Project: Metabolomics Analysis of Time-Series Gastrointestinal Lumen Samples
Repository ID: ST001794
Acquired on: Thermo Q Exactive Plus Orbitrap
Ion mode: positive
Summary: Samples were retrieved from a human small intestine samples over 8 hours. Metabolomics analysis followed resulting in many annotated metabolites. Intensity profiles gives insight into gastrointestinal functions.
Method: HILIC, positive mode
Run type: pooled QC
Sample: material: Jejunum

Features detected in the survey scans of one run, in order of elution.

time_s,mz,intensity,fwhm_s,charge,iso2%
65,376.3065,9.1e5,2,1,-
65,60.0447,8.1e5,10,-,-
65,295.2273,7.9e5,2,1,-
65,325.2379,6.9e5,2,1,-
65,274.1443,4.9e5,2,-,-
65,340.2853,4.2e5,2,-,-
65,286.2745,4.1e5,2,-,-
65,298.2747,3.9e5,2,-,-
65,343.3324,2.8e5,2,-,-
65,101.0599,2.4e5,3,-,-
66,502.3747,1.3e6,2,1,-
66,422.3747,1.1e6,2,1,-
66,356.2801,3.1e5,2,-,-
66,293.2116,2.9e5,2,-,-
66,200.2013,3.4e5,2,-,-
66,285.1239,3.2e5,2,-,-
67,74.0965,2.3e6,2,-,-
67,257.2228,1.4e6,2,1,-
67,102.1279,1.3e6,7,-,-
67,258.2434,1.2e6,2,-,-
67,180.1023,7.5e5,2,-,-
67,256.2276,6.0e5,2,-,-
67,61.0399,5.0e5,20,-,-
67,124.0871,5.0e5,28,-,-
67,214.1493,4.6e5,2,-,-
67,456.1771,3.5e5,3,-,-
67,131.1069,3.5e5,2,-,-
67,252.2176,3.2e5,3,-,-
67,73.0649,3.0e5,5,-,-
67,366.2131,2.5e5,2,-,-
67,335.1610,2.4e5,2,-,-
67,301.2853,2.4e5,2,-,-
67,186.1856,2.2e5,2,-,-
67,333.1451,6.8e5,4,-,-
67,331.1295,5.9e5,3,1,-
67,149.0600,4.1e5,3,-,-
67,240.1809,3.9e5,2,-,-
67,629.2254,3.8e5,3,1,-
68,212.0203,8.7e5,2,-,-
68,263.0822,6.4e5,2,-,-
